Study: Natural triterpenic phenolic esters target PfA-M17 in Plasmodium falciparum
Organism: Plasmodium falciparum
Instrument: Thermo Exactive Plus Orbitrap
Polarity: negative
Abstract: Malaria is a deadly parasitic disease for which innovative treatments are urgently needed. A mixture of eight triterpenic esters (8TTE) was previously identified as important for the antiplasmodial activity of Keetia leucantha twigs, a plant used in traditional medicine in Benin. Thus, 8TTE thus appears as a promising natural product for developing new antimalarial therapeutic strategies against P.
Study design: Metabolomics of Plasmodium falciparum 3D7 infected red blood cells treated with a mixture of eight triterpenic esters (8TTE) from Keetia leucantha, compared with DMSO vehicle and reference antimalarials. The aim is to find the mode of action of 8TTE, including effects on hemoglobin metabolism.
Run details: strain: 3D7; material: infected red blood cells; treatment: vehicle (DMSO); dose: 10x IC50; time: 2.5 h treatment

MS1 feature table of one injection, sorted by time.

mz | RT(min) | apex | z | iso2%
158.090 | 14.72 | 4.2e6 | 1 | -
139.076 | 14.72 | 6.6e5 | - | -
208.134 | 14.74 | 1.6e6 | - | -
343.259 | 14.74 | 8.2e5 | 1 | -
392.265 | 14.75 | 1.8e6 | 1 | -
317.196 | 14.75 | 5.6e5 | 1 | -
450.082 | 14.75 | 1.1e6 | 1 | -
203.109 | 14.76 | 1.1e6 | 1 | 31
333.191 | 14.76 | 7.2e5 | 1 | -
343.098 | 14.76 | 7.2e5 | - | -
327.198 | 14.76 | 6.4e5 | 1 | -
388.270 | 14.76 | 5.9e5 | 1 | -
244.155 | 14.77 | 1.1e6 | - | -
404.264 | 14.77 | 9.8e5 | - | -
241.105 | 14.77 | 8.4e5 | 1 | -
173.081 | 14.80 | 3.3e6 | - | -
159.106 | 14.80 | 1.3e6 | - | -
174.953 | 14.81 | 6.8e5 | - | -
305.196 | 14.83 | 1.1e6 | 1 | -
286.238 | 14.84 | 2.8e6 | 1 | -
191.019 | 14.85 | 2.8e6 | - | -
141.017 | 14.85 | 2.5e6 | - | -
156.946 | 14.86 | 3.4e6 | - | -
304.552 | 14.89 | 3.9e6 | 2 | -
160.105 | 14.89 | 3.6e6 | - | -
146.090 | 14.89 | 2.6e6 | - | -
282.207 | 14.91 | 3.8e6 | 1 | -
156.946 | 14.91 | 3.1e6 | - | -
174.085 | 14.91 | 1.2e6 | - | -
247.118 | 14.92 | 7.8e5 | 1 | -
345.275 | 14.93 | 3.2e6 | 1 | -
191.019 | 14.94 | 2.8e6 | - | -
143.071 | 14.94 | 2.4e6 | 1 | 23
359.124 | 14.94 | 6.5e5 | 1 | -
279.106 | 14.96 | 8.8e5 | 1 | -
333.191 | 14.96 | 8.0e5 | 1 | -
347.170 | 14.97 | 3.3e6 | 1 | -
406.244 | 14.98 | 1.6e6 | 1 | -
238.071 | 14.98 | 7.3e5 | 1 | -
300.181 | 14.98 | 5.5e5 | 1 | -
232.155 | 14.98 | 4.8e6 | - | -
402.249 | 14.98 | 2.8e6 | 1 | 3
214.181 | 15.00 | 2.7e6 | - | -
316.212 | 15.00 | 1.3e6 | - | -
402.010 | 15.02 | 3.4e6 | 1 | 2
657.940 | 15.02 | 3.2e6 | 1 | 5
240.484 | 15.02 | 8.7e5 | 2 | -
225.113 | 15.03 | 2.1e6 | 1 | -
503.958 | 15.03 | 7.5e5 | 1 | -
217.071 | 15.04 | 3.0e6 | - | -
188.092 | 15.04 | 2.7e6 | 1 | -
242.212 | 15.04 | 1.2e6 | 1 | -
337.034 | 15.04 | 9.9e5 | 1 | -
175.097 | 15.05 | 3.8e6 | - | -
264.137 | 15.05 | 3.1e6 | 1 | 32
156.946 | 15.05 | 2.7e6 | - | -
286.165 | 15.05 | 1.1e6 | 1 | 19
362.602 | 15.05 | 1.0e6 | 2 | -
214.181 | 15.06 | 2.8e6 | - | -
226.144 | 15.06 | 2.1e6 | 1 | -
354.983 | 15.06 | 1.1e6 | 1 | -
328.248 | 15.08 | 4.7e6 | 1 | -
217.071 | 15.08 | 4.5e6 | 1 | -
156.102 | 15.08 | 3.8e6 | - | -
547.732 | 15.08 | 1.9e6 | 2 | -
396.993 | 15.08 | 1.2e6 | 1 | -
155.071 | 15.09 | 4.2e6 | - | -
191.019 | 15.09 | 2.8e6 | - | -
579.025 | 15.09 | 2.4e6 | 1 | 4
353.029 | 15.09 | 7.5e5 | - | -
354.973 | 15.10 | 1.1e6 | 1 | -
747.935 | 15.10 | 1.0e6 | - | -
171.066 | 15.10 | 9.7e5 | - | -
189.076 | 15.11 | 1.1e6 | 1 | -
111.081 | 15.12 | 2.6e6 | - | -
137.024 | 15.12 | 7.0e5 | - | -
145.087 | 15.13 | 4.5e6 | - | -
796.868 | 15.14 | 2.4e6 | 1 | 7
303.192 | 15.14 | 2.1e6 | - | -
706.873 | 15.14 | 1.8e6 | 1 | -
171.066 | 15.14 | 1.7e6 | 1 | -
184.985 | 15.14 | 1.4e6 | - | -
202.108 | 15.14 | 1.3e6 | - | -
258.207 | 15.14 | 1.2e6 | 1 | -
982.082 | 15.14 | 9.5e5 | 1 | -
157.086 | 15.15 | 4.0e6 | - | -
241.318 | 15.15 | 1.7e6 | - | -
552.892 | 15.15 | 8.9e5 | - | -
246.941 | 15.15 | 6.7e5 | - | -
290.948 | 15.16 | 1.2e6 | - | -
998.076 | 15.16 | 5.6e5 | 1 | -
159.066 | 15.17 | 2.7e6 | 1 | -
286.933 | 15.17 | 1.8e6 | - | -
362.928 | 15.17 | 6.0e5 | - | -
243.171 | 15.17 | 5.7e5 | - | -
247.118 | 15.17 | 5.4e5 | 1 | -
732.119 | 15.18 | 5.2e6 | 1 | 6
137.024 | 15.18 | 4.9e6 | 1 | -
264.956 | 15.18 | 3.2e6 | - | -
265.071 | 15.18 | 1.0e6 | - | -
264.830 | 15.18 | 6.8e5 | - | -
191.019 | 15.19 | 3.3e6 | - | -
173.009 | 15.19 | 8.6e5 | 1 | -
286.933 | 15.20 | 2.1e6 | - | -
203.092 | 15.20 | 9.4e5 | 1 | -
321.194 | 15.21 | 5.4e5 | - | -
191.092 | 15.22 | 3.1e6 | - | -
350.920 | 15.22 | 2.1e6 | - | -
141.017 | 15.22 | 1.2e6 | - | -
200.129 | 15.22 | 8.9e5 | 1 | -
142.123 | 15.22 | 6.8e5 | - | -
272.222 | 15.22 | 6.4e5 | 1 | -
155.071 | 15.23 | 3.7e6 | - | -
214.181 | 15.23 | 3.3e6 | - | -
302.233 | 15.23 | 1.6e6 | 1 | -
256.228 | 15.23 | 1.0e6 | 1 | -
160.105 | 15.23 | 1.0e6 | 1 | -
239.092 | 15.24 | 6.5e5 | - | -
240.976 | 15.25 | 3.9e6 | - | -
144.074 | 15.25 | 1.2e6 | 1 | -
308.977 | 15.25 | 9.2e5 | - | -
162.982 | 15.25 | 8.7e5 | - | -
418.954 | 15.25 | 7.2e5 | - | -
185.081 | 15.26 | 4.8e6 | 1 | -
260.487 | 15.26 | 1.3e6 | - | -
482.975 | 15.26 | 1.2e6 | 1 | -
287.197 | 15.26 | 9.0e5 | - | -
372.238 | 15.26 | 6.5e5 | 1 | -
442.016 | 15.27 | 5.1e6 | 1 | 2
397.306 | 15.27 | 1.3e6 | 1 | -
199.968 | 15.27 | 1.3e6 | - | -
504.942 | 15.27 | 1.1e6 | 1 | -
860.132 | 15.27 | 8.4e5 | 1 | -
400.944 | 15.28 | 3.7e6 | 1 | 3
723.191 | 15.28 | 3.3e6 | 1 | 5
391.309 | 15.28 | 1.4e6 | 1 | 39
684.169 | 15.28 | 1.3e6 | 1 | -
241.478 | 15.28 | 9.7e5 | 2 | -
703.680 | 15.28 | 7.1e5 | 2 | -
172.097 | 15.29 | 1.2e6 | 1 | -
428.130 | 15.29 | 1.2e6 | 2 | -
415.353 | 15.30 | 2.3e6 | 1 | 5
300.217 | 15.30 | 9.2e5 | - | -
246.941 | 15.32 | 3.4e6 | 1 | 2
284.222 | 15.32 | 3.2e6 | 1 | -
244.155 | 15.33 | 4.6e6 | 1 | -
296.186 | 15.34 | 2.0e6 | - | -
252.991 | 15.36 | 1.9e6 | 2 | -
126.500 | 15.37 | 5.6e5 | - | -
883.159 | 15.38 | 1.3e6 | 1 | 8
274.165 | 15.39 | 3.7e6 | 1 | -
186.113 | 15.39 | 1.6e6 | 1 | -
366.927 | 15.39 | 9.2e5 | - | -
325.601 | 15.39 | 8.9e5 | 2 | -
244.191 | 15.39 | 6.7e5 | 1 | -
258.134 | 15.39 | 6.7e5 | 1 | -
270.207 | 15.39 | 2.7e6 | 1 | -
230.139 | 15.39 | 9.5e5 | 1 | -
214.144 | 15.39 | 8.0e5 | 1 | -
401.015 | 15.40 | 1.7e6 | 1 | -
200.092 | 15.40 | 1.3e6 | 1 | -
290.160 | 15.42 | 1.1e6 | 1 | -
427.123 | 15.43 | 9.1e5 | 2 | -
527.969 | 15.43 | 8.5e5 | - | -
182.118 | 15.43 | 6.0e5 | - | -
239.987 | 15.43 | 5.6e5 | - | -
282.147 | 15.44 | 5.5e6 | - | -
247.174 | 15.44 | 3.9e6 | - | -
226.144 | 15.44 | 3.7e6 | 1 | -
214.181 | 15.44 | 3.4e6 | - | -
238.071 | 15.45 | 8.9e5 | 1 | -
286.165 | 15.46 | 2.6e6 | 1 | -
195.150 | 15.48 | 1.1e6 | 1 | -
343.259 | 15.49 | 2.3e6 | 1 | -
247.174 | 15.50 | 5.7e6 | 1 | -
288.181 | 15.50 | 4.3e6 | - | -
214.181 | 15.50 | 3.5e6 | - | -
113.097 | 15.50 | 1.3e6 | - | -
334.223 | 15.50 | 1.1e6 | 1 | -
292.176 | 15.50 | 8.7e5 | 1 | 9
350.218 | 15.50 | 6.7e5 | 1 | -
243.143 | 15.50 | 6.0e5 | - | -
386.254 | 15.51 | 7.5e5 | 1 | -
357.275 | 15.51 | 6.0e5 | - | -
332.207 | 15.51 | 5.6e5 | 1 | -
395.291 | 15.52 | 1.0e6 | 1 | -
430.120 | 15.52 | 6.4e5 | - | -
533.416 | 15.53 | 1.7e6 | 1 | 5
406.280 | 15.53 | 1.3e6 | - | -
501.334 | 15.53 | 1.1e6 | 1 | -
402.249 | 15.53 | 7.5e5 | 1 | -
411.395 | 15.53 | 7.3e5 | 1 | -
520.003 | 15.54 | 5.7e5 | 1 | -
461.359 | 15.56 | 5.6e5 | 1 | -
300.254 | 15.58 | 2.1e6 | 1 | -
392.265 | 15.58 | 9.1e5 | 1 | -
346.606 | 15.58 | 8.2e5 | 2 | -
416.265 | 15.58 | 6.3e5 | 1 | -
254.066 | 15.60 | 8.0e5 | 1 | -
316.212 | 15.60 | 5.9e5 | 1 | -
533.076 | 15.62 | 9.4e5 | 2 | -
258.134 | 15.62 | 6.4e5 | 1 | -
540.084 | 15.64 | 8.7e5 | 2 | -
359.254 | 15.65 | 2.5e6 | 1 | -
577.770 | 15.65 | 1.2e6 | 2 | -
355.260 | 15.66 | 1.0e6 | 1 | -
335.210 | 15.66 | 6.8e5 | 1 | 36
298.238 | 15.67 | 4.0e6 | 1 | 2
288.145 | 15.69 | 1.0e6 | 1 | -
509.745 | 15.70 | 9.0e5 | 2 | -
289.165 | 15.73 | 1.8e6 | - | -
533.416 | 15.75 | 1.5e6 | 1 | -
420.260 | 15.81 | 1.4e6 | 1 | 2
271.202 | 15.81 | 7.2e5 | 1 | -
256.228 | 15.83 | 3.2e6 | 1 | -
401.338 | 15.84 | 1.2e6 | 1 | -
371.059 | 15.84 | 6.0e5 | 1 | -
433.291 | 15.85 | 9.5e5 | 1 | -
272.223 | 15.86 | 1.9e6 | 1 | -
532.186 | 15.90 | 1.8e6 | 2 | -
629.655 | 15.90 | 1.1e6 | 2 | -
761.356 | 15.91 | 7.8e5 | 1 | -
462.191 | 15.93 | 5.4e5 | 1 | -
535.083 | 15.94 | 3.6e6 | 2 | -
399.322 | 15.95 | 1.1e6 | 1 | -
404.265 | 15.96 | 1.5e6 | 1 | 2
449.286 | 16.00 | 7.4e5 | 1 | -
286.165 | 16.04 | 1.3e6 | 1 | -
270.207 | 16.05 | 3.4e6 | 1 | -
343.260 | 16.05 | 2.5e6 | 1 | 2
356.207 | 16.05 | 1.2e6 | 1 | -
260.186 | 16.05 | 9.8e5 | - | -
264.244 | 16.05 | 7.5e5 | 1 | -
351.265 | 16.06 | 8.6e5 | 1 | -
300.217 | 16.07 | 1.2e6 | 1 | -
268.228 | 16.08 | 1.4e6 | 1 | -
254.212 | 16.08 | 1.3e6 | 1 | -
304.176 | 16.08 | 5.7e5 | 1 | -
261.134 | 16.09 | 3.8e6 | 1 | 1
434.159 | 16.12 | 7.6e5 | 1 | 5
443.348 | 16.13 | 8.4e5 | 1 | -
374.254 | 16.14 | 1.2e6 | 1 | -
388.270 | 16.16 | 1.4e6 | 1 | 3
319.212 | 16.17 | 5.6e6 | 1 | -
808.117 | 16.17 | 2.3e6 | 1 | 6
403.555 | 16.17 | 2.0e6 | 2 | -
327.198 | 16.17 | 7.9e5 | 1 | -
314.197 | 16.17 | 1.8e6 | 1 | -
474.306 | 16.17 | 6.1e5 | 1 | -
389.301 | 16.20 | 8.5e5 | 1 | -
386.254 | 16.20 | 5.7e5 | 1 | -
517.421 | 16.21 | 1.6e6 | 1 | 5
486.689 | 16.21 | 6.0e5 | 2 | -
273.181 | 16.23 | 1.0e6 | 1 | -
256.228 | 16.24 | 1.3e6 | 1 | -
515.405 | 16.24 | 9.0e5 | 1 | -
432.259 | 16.25 | 9.4e5 | 1 | -
308.126 | 16.27 | 8.2e5 | 1 | 32
272.150 | 16.27 | 6.6e5 | 1 | -
445.698 | 16.27 | 6.6e5 | 2 | -
355.296 | 16.27 | 5.9e5 | 1 | -
274.165 | 16.29 | 5.2e6 | 1 | -
357.312 | 16.29 | 4.3e6 | 1 | 2
393.288 | 16.30 | 1.5e6 | 1 | 30
383.291 | 16.31 | 5.9e5 | - | -
296.186 | 16.35 | 9.1e5 | 1 | -
332.163 | 16.35 | 6.2e5 | 1 | 31
258.170 | 16.37 | 3.7e6 | 1 | -
290.197 | 16.38 | 9.6e5 | 1 | -
533.416 | 16.39 | 1.2e6 | 1 | 5
401.338 | 16.39 | 7.1e5 | 1 | -
505.349 | 16.40 | 7.4e5 | 1 | -
420.259 | 16.42 | 4.8e6 | 1 | 3
268.228 | 16.42 | 3.3e6 | 1 | -
476.370 | 16.42 | 2.0e6 | 1 | 4
461.286 | 16.42 | 1.1e6 | 1 | -
359.124 | 16.42 | 7.0e5 | 1 | -
402.249 | 16.42 | 5.7e5 | 1 | -
634.319 | 16.43 | 5.6e6 | 1 | 7
306.191 | 16.44 | 1.5e6 | 1 | -
404.265 | 16.44 | 1.2e6 | - | -
350.218 | 16.44 | 9.3e5 | 1 | -
501.334 | 16.44 | 7.7e5 | 1 | -
431.275 | 16.44 | 1.4e6 | 1 | -
285.254 | 16.44 | 5.6e5 | - | -
270.243 | 16.45 | 1.9e6 | 1 | -
763.361 | 16.47 | 7.2e5 | 1 | 9
287.197 | 16.49 | 5.6e6 | 1 | 1
447.307 | 16.49 | 1.5e6 | 1 | 3
387.286 | 16.49 | 9.2e5 | 1 | -
263.153 | 16.51 | 1.5e6 | 1 | 33
628.647 | 16.52 | 3.3e6 | 2 | -
658.116 | 16.52 | 7.3e5 | 1 | 8
302.160 | 16.53 | 6.3e5 | 1 | -
314.197 | 16.55 | 2.0e6 | 1 | -
296.222 | 16.55 | 6.2e5 | 1 | -
259.166 | 16.58 | 2.1e6 | 1 | -
295.142 | 16.59 | 6.5e5 | 1 | 33
892.404 | 16.60 | 2.0e6 | 1 | 13
286.202 | 16.61 | 6.8e5 | 1 | -
344.244 | 16.64 | 5.7e5 | 1 | -
278.175 | 16.68 | 1.1e6 | 1 | -
547.432 | 16.72 | 2.6e6 | 1 | 7
459.307 | 16.72 | 1.9e6 | 1 | 4
528.437 | 16.73 | 7.6e5 | 1 | -
432.180 | 16.74 | 1.5e6 | 1 | 4
512.369 | 16.74 | 1.4e6 | 1 | 5
425.265 | 16.74 | 5.9e5 | 1 | -
600.494 | 16.75 | 1.5e6 | 1 | 7
272.186 | 16.75 | 1.3e6 | 1 | -
302.196 | 16.75 | 1.1e6 | 1 | -
513.389 | 16.75 | 6.5e5 | 1 | -
335.210 | 16.76 | 1.4e6 | 1 | 35
457.291 | 16.76 | 6.4e5 | 1 | -
545.416 | 16.77 | 6.1e5 | 1 | -
343.259 | 16.79 | 3.4e6 | 1 | 2
289.165 | 16.80 | 1.6e6 | 1 | -
359.290 | 16.82 | 5.5e6 | 1 | 2
299.270 | 16.82 | 2.0e6 | - | -
250.181 | 16.84 | 7.3e5 | 1 | -
294.111 | 16.85 | 7.7e5 | 1 | 31
261.134 | 16.86 | 3.7e6 | 1 | -
260.186 | 16.86 | 8.6e5 | 1 | -
332.261 | 16.87 | 1.1e6 | 1 | -
270.207 | 16.88 | 9.7e5 | 1 | -
401.337 | 16.89 | 2.1e6 | 1 | -
559.395 | 16.89 | 6.5e5 | 1 | 6
533.416 | 16.89 | 5.6e5 | 1 | -
362.271 | 16.91 | 6.3e5 | 1 | 24
284.186 | 16.92 | 2.2e6 | 1 | -
300.262 | 16.92 | 6.9e5 | 1 | -
405.282 | 16.92 | 6.6e5 | 1 | -
601.515 | 16.95 | 2.2e6 | 1 | 8
286.166 | 16.95 | 1.9e6 | 1 | -
445.364 | 16.95 | 7.1e5 | - | -
314.269 | 16.96 | 5.9e5 | 1 | -
459.379 | 16.98 | 4.3e6 | 1 | 4
544.432 | 16.99 | 7.4e5 | 1 | 6
301.176 | 16.99 | 6.2e5 | 1 | -
303.191 | 17.03 | 6.8e5 | - | -
258.134 | 17.05 | 4.5e6 | 1 | 1
397.306 | 17.05 | 3.1e6 | 1 | 3
529.421 | 17.05 | 2.7e6 | 1 | 5
423.322 | 17.05 | 1.3e6 | 1 | 4
264.196 | 17.06 | 5.6e6 | 1 | 2
429.369 | 17.06 | 5.4e6 | 1 | 4
284.259 | 17.06 | 9.1e5 | 1 | -
487.301 | 17.06 | 8.9e5 | 1 | -
387.286 | 17.07 | 1.7e6 | 1 | -
493.364 | 17.07 | 1.1e6 | 1 | 5
499.411 | 17.08 | 4.6e6 | 1 | 5
264.137 | 17.08 | 2.3e6 | 1 | 35
388.270 | 17.08 | 5.7e5 | - | -
316.212 | 17.09 | 2.6e6 | 1 | -
252.196 | 17.09 | 9.2e5 | 1 | -
457.327 | 17.11 | 6.9e5 | 1 | -
271.246 | 17.15 | 3.9e6 | - | -
513.390 | 17.15 | 3.4e6 | 1 | 5
332.261 | 17.15 | 2.0e6 | 1 | 3
443.348 | 17.15 | 1.8e6 | 1 | 4
318.191 | 17.16 | 7.0e5 | 1 | 11
531.400 | 17.16 | 6.4e5 | 1 | -
492.380 | 17.22 | 5.4e5 | 1 | -
497.395 | 17.23 | 1.3e6 | 1 | -
483.416 | 17.23 | 8.5e5 | 1 | -
300.217 | 17.23 | 8.1e5 | 1 | -
345.275 | 17.23 | 7.1e5 | - | -
302.160 | 17.26 | 1.6e6 | 1 | -
383.291 | 17.26 | 7.5e5 | 1 | -
256.155 | 17.28 | 3.7e6 | 1 | -
290.160 | 17.28 | 6.1e5 | 1 | -
425.301 | 17.30 | 1.8e6 | 1 | -
420.286 | 17.31 | 9.1e5 | 1 | -
512.369 | 17.31 | 7.5e5 | 1 | -
441.296 | 17.32 | 4.4e6 | 1 | 4
459.307 | 17.32 | 1.6e6 | 1 | -
427.280 | 17.32 | 1.3e6 | 1 | -
529.012 | 17.32 | 1.3e6 | 1 | -
371.254 | 17.32 | 1.3e6 | 1 | -
375.277 | 17.32 | 1.2e6 | 1 | 31
318.153 | 17.32 | 5.4e5 | 1 | -
425.265 | 17.33 | 2.8e6 | 1 | 3
552.437 | 17.33 | 2.0e6 | 1 | 6
339.301 | 17.33 | 6.2e5 | 1 | -
399.322 | 17.35 | 3.7e6 | 1 | -
627.639 | 17.35 | 1.7e6 | 2 | -
545.343 | 17.36 | 2.9e6 | 1 | 5
260.150 | 17.36 | 1.6e6 | 1 | -
332.207 | 17.38 | 2.9e6 | 1 | -
422.302 | 17.38 | 1.3e6 | 1 | -
368.184 | 17.39 | 1.3e6 | 1 | 34
260.186 | 17.39 | 7.2e5 | 1 | -
392.228 | 17.39 | 6.2e5 | 1 | -
278.175 | 17.42 | 2.0e6 | 1 | -
338.197 | 17.43 | 1.9e6 | 1 | -
353.280 | 17.43 | 4.0e6 | 1 | 2
350.920 | 17.44 | 2.7e6 | - | -
296.186 | 17.44 | 1.8e6 | 1 | -
284.259 | 17.45 | 1.4e6 | 1 | -
314.197 | 17.47 | 3.0e6 | 1 | -
